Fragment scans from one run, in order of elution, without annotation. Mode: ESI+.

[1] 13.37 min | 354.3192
| m/z | rel. int. |
|---|---|
| 57.0707 | 12 |
| 61.0112 | 57 |
| 62.9905 | 13 |
| 64.8978 | 5 |
| 71.0863 | 14 |
| 75.0268 | 25 |
| 77.0061 | 31 |
| 79.0217 | 79 |
| 81.0008 | 8 |
| 85.1022 | 6 |
| 93.0373 | 61 |
| 95.0165 | 100 |
| 97.1020 | 5 |
| 102.0375 | 7 |
| 107.0529 | 13 |
| 117.0735 | 57 |
| 131.0890 | 47 |
| 135.0841 | 12 |
| 145.1049 | 5 |
| 147.0843 | 8 |
| 149.0995 | 8 |
| 197.0970 | 4 |
| 224.0680 | 6 |
| 224.0907 | 8 |
| 264.1566 | 5 |
| 294.3633 | 5 |
| 313.2919 | 14 |
| 331.3033 | 8 |

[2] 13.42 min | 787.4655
| m/z | rel. int. |
|---|---|
| 164.8280 | 5 |
| 303.3176 | 11 |
| 323.2196 | 20 |
| 327.2928 | 6 |
| 353.2661 | 10 |
| 365.1429 | 5 |
| 561.4501 | 100 |
| 743.1201 | 5 |

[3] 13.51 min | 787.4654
| m/z | rel. int. |
|---|---|
| 119.9770 | 4 |
| 128.9251 | 5 |
| 217.7854 | 36 |
| 313.2719 | 7 |
| 323.2183 | 15 |
| 353.2665 | 9 |
| 561.4501 | 100 |
| 637.2440 | 4 |

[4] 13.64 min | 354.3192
| m/z | rel. int. |
|---|---|
| 57.0706 | 13 |
| 61.0112 | 61 |
| 62.9905 | 12 |
| 67.0554 | 4 |
| 69.0708 | 5 |
| 71.0863 | 14 |
| 75.0268 | 28 |
| 77.0061 | 24 |
| 79.0217 | 74 |
| 81.0009 | 7 |
| 83.0860 | 7 |
| 85.1019 | 5 |
| 93.0372 | 60 |
| 95.0165 | 100 |
| 103.0577 | 4 |
| 107.0527 | 10 |
| 117.0734 | 61 |
| 118.0324 | 9 |
| 121.0686 | 9 |
| 131.0890 | 52 |
| 135.0840 | 11 |
| 145.1047 | 7 |
| 147.0833 | 8 |
| 169.0084 | 5 |
| 198.0149 | 5 |
| 313.2928 | 18 |
| 331.3048 | 13 |

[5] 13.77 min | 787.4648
| m/z | rel. int. |
|---|---|
| 69.9216 | 3 |
| 187.1571 | 4 |
| 230.9937 | 4 |
| 292.7464 | 3 |
| 303.3340 | 4 |
| 313.2749 | 4 |
| 323.2183 | 14 |
| 353.2652 | 5 |
| 400.0489 | 4 |
| 561.4499 | 100 |
| 579.2752 | 5 |

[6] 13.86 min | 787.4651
| m/z | rel. int. |
|---|---|
| 61.8908 | 3 |
| 182.2107 | 3 |
| 230.0847 | 3 |
| 249.0040 | 3 |
| 303.3330 | 4 |
| 323.2213 | 18 |
| 353.2680 | 7 |
| 549.2304 | 5 |
| 561.3527 | 6 |
| 561.4490 | 100 |

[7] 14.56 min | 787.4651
| m/z | rel. int. |
|---|---|
| 100.9550 | 6 |
| 116.0885 | 5 |
| 121.8622 | 6 |
| 211.0407 | 6 |
| 262.9261 | 6 |
| 303.3345 | 13 |
| 323.1051 | 7 |
| 323.2180 | 16 |
| 324.1026 | 6 |
| 353.2648 | 7 |
| 405.3194 | 6 |
| 561.4497 | 100 |

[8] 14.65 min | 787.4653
| m/z | rel. int. |
|---|---|
| 203.1434 | 5 |
| 211.2314 | 5 |
| 303.3319 | 15 |
| 323.2185 | 16 |
| 353.2655 | 8 |
| 366.9269 | 6 |
| 561.4492 | 100 |
| 678.3170 | 6 |
| 779.4161 | 5 |

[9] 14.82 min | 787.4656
| m/z | rel. int. |
|---|---|
| 100.9876 | 5 |
| 127.9938 | 4 |
| 249.0040 | 5 |
| 281.8894 | 5 |
| 303.3355 | 11 |
| 323.2198 | 18 |
| 353.2668 | 8 |
| 561.4496 | 100 |
| 579.2796 | 8 |

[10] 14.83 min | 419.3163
| m/z | rel. int. |
|---|---|
| 50.9918 | 6 |
| 57.0707 | 45 |
| 59.0355 | 5 |
| 69.0254 | 6 |
| 71.0863 | 100 |
| 85.1019 | 47 |
| 149.0238 | 90 |
| 295.1518 | 7 |
| 387.3604 | 7 |
| 399.1801 | 7 |

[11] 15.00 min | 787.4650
| m/z | rel. int. |
|---|---|
| 230.9920 | 6 |
| 303.3473 | 10 |
| 313.2747 | 6 |
| 323.2188 | 17 |
| 353.2691 | 10 |
| 561.4499 | 100 |
| 730.5582 | 5 |

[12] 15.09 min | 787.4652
| m/z | rel. int. |
|---|---|
| 222.0521 | 6 |
| 222.0751 | 13 |
| 261.1493 | 5 |
| 313.2746 | 6 |
| 323.2189 | 13 |
| 353.2659 | 7 |
| 441.3945 | 4 |
| 444.8099 | 4 |
| 549.2314 | 8 |
| 561.3549 | 6 |
| 561.4500 | 100 |
| 771.6173 | 5 |

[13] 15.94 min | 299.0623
| m/z | rel. int. |
|---|---|
| 52.0203 | 5 |
| 65.9289 | 6 |
| 73.0476 | 7 |
| 91.0583 | 9 |
| 207.0492 | 6 |
| 224.2085 | 13 |
| 247.1128 | 6 |
| 266.9987 | 7 |
| 283.0298 | 27 |
| 285.0317 | 8 |
| 299.0618 | 100 |

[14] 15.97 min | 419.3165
| m/z | rel. int. |
|---|---|
| 57.0706 | 51 |
| 71.0863 | 100 |
| 83.8898 | 5 |
| 85.1019 | 43 |
| 135.9656 | 4 |
| 149.0238 | 81 |
| 182.8351 | 5 |
| 200.1713 | 5 |
| 219.1694 | 30 |
| 405.7054 | 6 |

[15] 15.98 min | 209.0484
| m/z | rel. int. |
|---|---|
| 119.9246 | 100 |

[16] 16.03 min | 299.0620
| m/z | rel. int. |
|---|---|
| 53.0260 | 5 |
| 91.0578 | 14 |
| 205.9440 | 5 |
| 214.1042 | 6 |
| 224.2136 | 11 |
| 266.9991 | 9 |
| 268.9960 | 14 |
| 283.0305 | 17 |
| 285.0281 | 36 |
| 299.0621 | 100 |

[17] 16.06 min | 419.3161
| m/z | rel. int. |
|---|---|
| 57.0707 | 49 |
| 71.0863 | 100 |
| 85.1019 | 48 |
| 149.0235 | 74 |

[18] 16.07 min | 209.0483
| m/z | rel. int. |
|---|---|
| 83.9063 | 36 |
| 125.0826 | 100 |
| 137.1076 | 38 |
| 192.9821 | 50 |
| 194.9954 | 44 |

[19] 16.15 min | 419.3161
| m/z | rel. int. |
|---|---|
| 57.0707 | 60 |
| 71.0863 | 100 |
| 85.1019 | 49 |
| 88.0727 | 6 |
| 149.0237 | 94 |
| 193.0186 | 7 |
| 348.3966 | 6 |

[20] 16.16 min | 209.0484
| m/z | rel. int. |
|---|---|
| 57.0829 | 15 |
| 125.0827 | 100 |
| 209.0480 | 60 |

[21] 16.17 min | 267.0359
| m/z | rel. int. |
|---|---|
| 62.9528 | 11 |
| 73.0475 | 68 |
| 76.0210 | 14 |
| 91.0580 | 100 |
| 115.9808 | 13 |
| 123.9158 | 14 |
| 224.7466 | 22 |
| 229.0022 | 32 |
| 252.9832 | 34 |

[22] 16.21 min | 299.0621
| m/z | rel. int. |
|---|---|
| 220.2209 | 77 |
| 268.9958 | 31 |
| 285.0292 | 100 |
| 299.0607 | 76 |

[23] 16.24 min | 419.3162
| m/z | rel. int. |
|---|---|
| 57.0677 | 7 |
| 57.0706 | 55 |
| 71.0862 | 91 |
| 85.1017 | 57 |
| 149.0236 | 100 |
| 176.1909 | 6 |
| 303.3415 | 8 |

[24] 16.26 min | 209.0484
| m/z | rel. int. |
|---|---|
| 125.0825 | 100 |
| 167.0930 | 23 |
| 209.0474 | 50 |

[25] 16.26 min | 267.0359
| m/z | rel. int. |
|---|---|
| 73.0474 | 67 |
| 73.9009 | 11 |
| 91.0581 | 100 |
| 224.7614 | 13 |
| 229.0013 | 21 |
| 247.0127 | 12 |
| 252.8096 | 12 |
| 252.9830 | 18 |
| 265.0194 | 20 |
| 267.0328 | 21 |

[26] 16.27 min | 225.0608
| m/z | rel. int. |
|---|---|
| 53.9022 | 97 |
| 66.0752 | 96 |
| 91.0569 | 100 |

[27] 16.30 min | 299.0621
| m/z | rel. int. |
|---|---|
| 51.9090 | 14 |
| 65.0280 | 14 |
| 80.8955 | 14 |
| 91.0583 | 17 |
| 112.9794 | 18 |
| 121.9302 | 15 |
| 189.9675 | 17 |
| 268.9974 | 26 |
| 285.0289 | 100 |
| 299.0630 | 73 |

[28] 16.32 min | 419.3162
| m/z | rel. int. |
|---|---|
| 53.0285 | 5 |
| 57.0707 | 46 |
| 71.0863 | 100 |
| 85.1019 | 58 |
| 135.9447 | 5 |
| 140.1011 | 5 |
| 149.0236 | 88 |
| 303.3358 | 8 |

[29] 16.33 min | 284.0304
| m/z | rel. int. |
|---|---|
| 73.0476 | 18 |
| 91.0581 | 36 |
| 224.7499 | 23 |
| 269.9780 | 100 |
| 270.0039 | 36 |

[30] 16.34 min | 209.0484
| m/z | rel. int. |
|---|---|
| 50.9012 | 18 |
| 77.0087 | 16 |
| 125.0825 | 100 |
| 209.0478 | 54 |

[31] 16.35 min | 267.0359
| m/z | rel. int. |
|---|---|
| 73.0474 | 64 |
| 91.0581 | 100 |
| 189.0095 | 12 |
| 224.7611 | 15 |
| 229.0015 | 30 |
| 252.9833 | 23 |
| 265.0205 | 13 |
| 267.0333 | 23 |

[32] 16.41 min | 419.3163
| m/z | rel. int. |
|---|---|
| 57.0707 | 51 |
| 71.0863 | 100 |
| 74.9064 | 5 |
| 85.1018 | 49 |
| 143.1005 | 4 |
| 149.0237 | 96 |
| 161.0395 | 4 |
| 168.9664 | 4 |
| 183.8432 | 4 |
| 262.0119 | 5 |
| 303.3193 | 7 |
| 303.3559 | 5 |

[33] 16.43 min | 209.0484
| m/z | rel. int. |
|---|---|
| 123.1506 | 15 |
| 125.0827 | 100 |
| 167.0934 | 17 |
| 209.0482 | 51 |

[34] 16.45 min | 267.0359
| m/z | rel. int. |
|---|---|
| 66.9894 | 11 |
| 73.0476 | 59 |
| 73.9982 | 9 |
| 91.0581 | 100 |
| 91.9383 | 10 |
| 175.9548 | 10 |
| 224.7526 | 20 |
| 228.9999 | 26 |
| 252.9842 | 17 |
| 265.0210 | 14 |
| 267.0322 | 20 |

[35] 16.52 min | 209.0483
| m/z | rel. int. |
|---|---|
| 77.9398 | 19 |
| 125.0827 | 100 |
| 209.0484 | 49 |

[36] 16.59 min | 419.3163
| m/z | rel. int. |
|---|---|
| 57.0707 | 51 |
| 71.0863 | 100 |
| 85.1018 | 43 |
| 124.1216 | 5 |
| 149.0236 | 74 |

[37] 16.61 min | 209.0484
| m/z | rel. int. |
|---|---|
| 104.0076 | 12 |
| 125.0824 | 100 |
| 158.0045 | 11 |
| 167.0935 | 14 |
| 209.0481 | 24 |

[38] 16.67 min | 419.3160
| m/z | rel. int. |
|---|---|
| 57.0707 | 55 |
| 71.0862 | 100 |
| 82.0267 | 5 |
| 85.1018 | 56 |
| 149.0236 | 84 |
| 253.2944 | 6 |
| 303.3283 | 9 |

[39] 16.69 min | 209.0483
| m/z | rel. int. |
|---|---|
| 125.0823 | 100 |
| 131.0637 | 26 |
| 205.0781 | 27 |
| 209.0484 | 69 |

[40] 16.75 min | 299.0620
| m/z | rel. int. |
|---|---|
| 85.0254 | 13 |
| 91.0578 | 19 |
| 95.0006 | 14 |
| 99.8632 | 14 |
| 224.2187 | 35 |
| 268.9951 | 32 |
| 285.0275 | 79 |
| 299.0609 | 100 |

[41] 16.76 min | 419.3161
| m/z | rel. int. |
|---|---|
| 57.0707 | 51 |
| 71.0862 | 96 |
| 75.9247 | 5 |
| 79.0861 | 5 |
| 85.1019 | 55 |
| 149.0235 | 100 |
| 182.9531 | 6 |
| 234.7288 | 5 |
| 303.3179 | 8 |
| 401.3456 | 5 |

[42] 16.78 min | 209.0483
| m/z | rel. int. |
|---|---|
| 53.9898 | 32 |
| 77.0035 | 36 |
| 125.0823 | 95 |
| 209.0484 | 100 |

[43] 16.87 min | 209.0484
| m/z | rel. int. |
|---|---|
| 64.9422 | 48 |
| 97.0355 | 46 |
| 125.0826 | 91 |
| 209.0472 | 100 |

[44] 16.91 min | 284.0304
| m/z | rel. int. |
|---|---|
| 91.0578 | 59 |
| 121.0671 | 22 |
| 263.8504 | 26 |
| 269.9728 | 100 |

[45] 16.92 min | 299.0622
| m/z | rel. int. |
|---|---|
| 91.0577 | 45 |
| 92.0698 | 14 |
| 220.2220 | 53 |
| 268.9982 | 34 |
| 285.0284 | 100 |
| 299.0611 | 85 |

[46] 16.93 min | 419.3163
| m/z | rel. int. |
|---|---|
| 57.0707 | 56 |
| 71.0863 | 100 |
| 85.1018 | 41 |
| 149.0236 | 84 |
| 216.9073 | 4 |
| 217.8014 | 4 |
| 222.9124 | 12 |
| 255.0570 | 5 |

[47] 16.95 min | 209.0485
| m/z | rel. int. |
|---|---|
| 110.1109 | 37 |
| 125.0821 | 44 |
| 209.0482 | 100 |

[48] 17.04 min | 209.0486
| m/z | rel. int. |
|---|---|
| 73.0478 | 25 |
| 125.0824 | 100 |
| 209.0476 | 72 |

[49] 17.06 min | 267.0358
| m/z | rel. int. |
|---|---|
| 55.9567 | 12 |
| 73.0475 | 53 |
| 81.9020 | 14 |
| 91.0580 | 100 |
| 95.9646 | 12 |
| 114.0737 | 12 |
| 227.0217 | 18 |
| 229.0011 | 28 |
| 252.9825 | 15 |
| 265.0211 | 15 |

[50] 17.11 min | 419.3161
| m/z | rel. int. |
|---|---|
| 57.0707 | 43 |
| 71.0863 | 100 |
| 79.0500 | 4 |
| 85.0968 | 6 |
| 85.1018 | 45 |
| 149.0237 | 82 |

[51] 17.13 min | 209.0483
| m/z | rel. int. |
|---|---|
| 53.0366 | 15 |
| 110.9843 | 14 |
| 125.0826 | 100 |
| 209.0479 | 37 |

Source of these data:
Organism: Escherichia coli
MS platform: Q Exactive HF
Study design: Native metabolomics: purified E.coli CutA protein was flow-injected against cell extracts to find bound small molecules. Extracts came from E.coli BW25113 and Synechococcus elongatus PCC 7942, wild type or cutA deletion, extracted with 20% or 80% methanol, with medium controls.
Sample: treatment: CutA protein flow injection; genotype: wild type; extract: 80% methanol
Study: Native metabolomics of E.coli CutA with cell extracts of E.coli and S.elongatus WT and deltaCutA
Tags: CutA, native metabolomics
